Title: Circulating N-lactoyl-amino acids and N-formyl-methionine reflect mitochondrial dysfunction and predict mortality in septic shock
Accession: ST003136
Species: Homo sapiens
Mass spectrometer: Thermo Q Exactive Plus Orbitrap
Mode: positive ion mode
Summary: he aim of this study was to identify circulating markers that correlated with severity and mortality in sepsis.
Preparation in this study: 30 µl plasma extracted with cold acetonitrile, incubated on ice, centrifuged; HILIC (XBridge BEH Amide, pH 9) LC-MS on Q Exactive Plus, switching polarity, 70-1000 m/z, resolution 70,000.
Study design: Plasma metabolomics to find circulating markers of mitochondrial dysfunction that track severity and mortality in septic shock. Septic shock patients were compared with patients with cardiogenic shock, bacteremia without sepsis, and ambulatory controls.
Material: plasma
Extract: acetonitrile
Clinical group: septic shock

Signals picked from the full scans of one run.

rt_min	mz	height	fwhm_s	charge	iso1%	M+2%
6.43	232.129	2.1e5	6	-	-	-
6.43	424.864	8.7e4	7	-	-	-
6.45	257.074	2.6e5	9	-	-	-
6.45	349.111	1.3e5	6	-	-	-
6.45	337.153	1.2e5	12	-	-	-
6.45	245.113	1.1e5	5	-	-	-
6.45	399.128	9.1e4	8	-	-	-
6.45	257.062	7.7e4	6	-	-	-
6.45	279.056	7.5e4	6	-	-	-
6.45	213.048	6.9e4	10	-	-	-
6.45	90.091	6.6e4	22	-	-	-
6.47	194.033	2.4e5	10	-	-	-
6.47	191.066	2.2e5	10	1	10	-
6.47	325.113	1.5e5	13	-	-	-
6.47	462.176	1.1e5	10	-	-	-
6.47	387.087	1.0e5	8	-	-	-
6.47	76.076	6.6e4	24	-	-	-
6.50	389.984	8.9e4	4	-	-	-
6.50	175.119	7.8e4	8	-	-	-
6.50	342.017	6.7e4	7	-	-	-
6.52	346.020	7.3e5	7	1	10	-
6.52	132.077	4.3e5	13	1	5	-
6.52	365.203	2.0e5	6	-	-	-
6.52	368.002	2.0e5	6	-	-	-
6.52	270.885	1.8e5	4	-	-	-
6.52	371.223	8.6e4	6	-	-	-
6.54	372.190	1.3e6	12	-	-	-
6.54	189.087	3.2e5	7	-	-	-
6.54	320.035	3.0e5	8	-	-	-
6.54	371.187	1.7e5	12	-	-	-
6.54	86.060	1.5e5	14	-	-	-
6.54	205.118	1.4e5	18	-	-	-
6.54	180.087	1.3e5	17	-	-	-
6.54	70.065	1.2e5	5	-	-	-
6.54	389.166	1.1e5	6	-	-	-
6.54	147.113	9.5e4	21	-	-	-
6.54	166.916	8.9e4	9	-	-	-
6.54	465.970	7.4e4	5	-	-	-
6.54	286.865	6.6e4	7	-	-	-
6.56	137.983	1.3e6	5	-	-	-
6.56	298.053	1.3e6	8	1	9	10
6.56	382.837	1.2e6	6	-	-	-
6.56	183.965	7.2e5	6	-	-	-
6.56	257.932	7.1e5	5	-	-	-
6.56	205.082	6.6e5	6	-	-	-
6.56	102.055	4.9e5	5	-	-	-
6.56	240.906	4.8e5	5	-	-	-
6.56	191.103	4.7e5	12	1	7	-
6.56	435.017	4.4e5	6	1	17	15
6.56	238.092	3.5e5	6	-	-	-
6.56	264.884	3.5e5	6	-	-	-
6.56	413.035	3.4e5	5	-	-	-
6.56	144.934	3.0e5	6	-	-	-
6.56	241.070	2.5e5	6	2	23	-
6.56	286.104	2.5e5	6	-	-	-
6.56	146.081	2.4e5	10	-	-	-
6.56	377.881	2.4e5	4	-	-	-
6.56	274.093	2.3e5	5	1	23	-
6.56	144.982	2.3e5	10	-	-	-
6.56	134.045	2.3e5	26	-	-	-
6.56	114.055	2.2e5	6	-	-	-
6.56	88.039	2.1e5	6	-	-	-
6.56	456.998	2.1e5	7	1	27	-
6.56	204.123	2.1e5	6	-	-	-
6.56	622.736	2.1e5	5	-	-	-
6.56	217.082	2.0e5	7	-	-	-
6.56	278.862	2.0e5	6	-	-	-
6.56	292.102	1.9e5	6	-	-	-
6.56	384.832	1.7e5	5	-	-	-
6.56	106.050	1.6e5	7	-	-	-
6.56	454.156	1.5e5	5	-	-	-
6.56	656.201	1.1e5	5	-	-	-
6.56	192.050	1.1e5	6	-	-	-
6.56	146.045	1.0e5	5	-	-	-
6.56	398.811	1.0e5	5	-	-	-
6.56	203.103	1.0e5	7	-	-	-
6.56	115.050	1.0e5	24	-	-	-
6.56	318.129	1.0e5	11	-	-	-
6.56	219.098	9.5e4	7	-	-	-
6.56	338.151	8.8e4	22	-	-	-
6.56	149.056	8.0e4	11	-	-	-
6.56	135.096	8.0e4	17	-	-	-
6.56	250.988	8.0e4	6	-	-	-
6.56	214.032	7.7e4	10	-	-	-
6.56	172.097	7.1e4	21	-	-	-
6.56	144.102	6.9e4	21	-	-	-
6.56	73.076	6.8e4	19	-	-	-
6.56	243.134	6.8e4	11	-	-	-
6.56	327.008	6.5e4	9	-	-	-
6.56	188.067	6.3e4	22	-	-	-
6.58	143.118	1.3e6	10	1	6	-
6.58	284.870	6.3e5	7	-	-	-
6.58	502.786	3.9e5	5	-	-	-
6.58	75.055	3.7e5	18	-	-	-
6.58	317.056	2.6e5	23	1	11	-
6.58	104.071	2.5e5	17	-	-	-
6.58	194.118	2.2e5	22	1	17	-
6.58	171.076	1.9e5	23	-	-	-
6.58	158.913	1.8e5	6	-	-	-
6.58	391.284	1.5e5	24	-	-	-
6.58	337.143	1.4e5	8	-	-	-
6.58	742.684	1.3e5	5	-	-	-
6.58	180.894	1.2e5	9	-	-	-
6.58	108.056	1.1e5	22	-	-	-
6.58	256.300	9.4e4	24	-	-	-
6.58	309.130	9.4e4	6	-	-	-
6.58	260.074	9.2e4	10	-	-	-
6.58	764.668	8.9e4	5	-	-	-
6.58	89.035	8.0e4	7	-	-	-
6.58	126.066	7.1e4	21	-	-	-
6.58	123.055	6.9e4	23	-	-	-
6.59	316.083	1.3e6	6	-	-	-
6.59	114.091	5.1e5	34	-	-	-
6.59	114.066	4.5e5	10	-	-	-
6.59	157.061	3.8e5	24	1	9	-
6.59	404.819	3.6e5	7	-	-	-
6.59	231.098	3.0e5	7	-	-	-
6.59	524.768	2.2e5	7	-	-	-
6.59	297.108	2.2e5	5	-	-	-
6.59	162.076	2.1e5	55	-	-	-
6.59	70.065	1.8e5	4	-	-	-
6.59	426.801	1.8e5	5	-	-	-
6.59	261.108	1.6e5	5	-	-	-
6.59	230.115	1.2e5	7	-	-	-
6.59	302.135	1.2e5	6	-	-	-
6.59	97.040	9.7e4	21	-	-	-
6.59	176.067	8.9e4	10	-	-	-
6.59	128.071	7.9e4	21	-	-	-
6.59	546.750	7.6e4	7	-	-	-
6.59	243.098	7.6e4	6	-	-	-
6.59	478.980	7.4e4	9	-	-	-
6.59	98.071	7.3e4	23	-	-	-
6.59	136.062	6.9e4	17	-	-	-
6.62	306.852	3.6e5	6	-	-	-
6.62	246.924	2.9e5	6	-	-	-
6.62	247.129	1.6e5	6	-	-	-
6.62	111.055	1.6e5	24	-	-	-
6.62	125.071	1.6e5	22	-	-	-
6.62	286.140	1.3e5	9	-	-	-
6.62	448.783	1.1e5	7	-	-	-
6.62	346.844	1.1e5	7	-	-	-
6.62	365.174	9.8e4	5	-	-	-
6.62	119.090	9.7e4	17	-	-	-
6.62	388.855	8.3e4	9	-	-	-
6.64	122.081	8.1e5	6	-	-	-
6.64	204.913	4.1e5	5	-	-	-
6.64	144.928	2.4e5	4	-	-	-
6.64	241.130	2.1e5	5	-	-	-
6.64	233.113	2.1e5	6	-	-	-
6.64	270.885	2.1e5	5	-	-	-
6.64	192.074	2.0e5	5	-	-	-
6.64	286.916	1.5e5	10	-	-	-
6.64	157.074	1.4e5	5	-	-	-
6.68	337.061	1.1e6	4	-	-	-
6.68	203.139	3.1e5	19	-	-	-
6.68	85.040	9.6e4	25	-	-	-
6.70	159.076	1.3e6	7	-	-	-
6.70	143.082	1.3e6	12	-	-	-
6.70	129.066	1.2e6	7	-	-	-
6.70	75.947	5.6e5	8	-	-	-
6.70	158.092	2.9e5	7	-	-	-
6.70	205.082	2.8e5	18	-	-	-
6.70	176.055	2.4e5	6	-	-	-
6.70	145.097	2.1e5	8	-	-	-
6.70	101.071	2.0e5	63	-	-	-
6.70	75.945	1.7e5	8	-	-	-
6.70	124.037	1.6e5	15	-	-	-
6.72	88.039	1.1e6	5	-	-	-
6.72	915.225	8.9e5	6	-	-	-
6.72	351.150	8.7e5	5	-	-	-
6.72	86.060	6.5e5	5	-	-	-
6.72	146.044	4.8e5	6	-	-	-
6.72	349.017	4.5e5	19	-	-	-
6.72	290.384	4.1e5	8	-	-	-
6.72	77.800	3.6e5	5	-	-	-
6.72	350.019	2.0e5	9	-	-	-
6.72	70.065	2.0e5	6	-	-	-
6.72	175.071	1.4e5	5	-	-	-
6.72	759.050	1.2e5	9	-	-	-
6.74	645.118	1.3e6	10	1	24	-
6.74	287.055	1.2e6	6	-	-	-
6.74	331.547	1.2e6	5	-	-	-
6.74	114.055	1.1e6	7	-	-	-
6.74	665.075	1.1e6	5	1	28	-
6.74	507.055	1.1e6	5	-	-	-
6.74	661.584	1.0e6	3	-	-	-
6.74	73.273	1.0e6	7	-	-	-
6.74	175.031	9.0e5	6	-	-	-
6.74	166.026	7.8e5	7	-	-	-
6.74	328.081	5.3e5	6	-	-	-
6.74	627.128	4.7e5	5	-	-	-
6.74	290.378	4.3e5	7	-	-	-
6.74	82.759	4.3e5	6	-	-	-
6.74	676.047	3.2e5	6	-	-	-
6.74	310.071	3.0e5	5	-	-	-
6.74	125.986	2.2e5	5	-	-	-
6.74	73.524	1.9e5	7	-	-	-
6.75	371.075	1.3e6	6	-	-	-
6.75	429.012	8.1e5	8	-	-	-
6.75	498.060	7.7e5	5	-	-	-
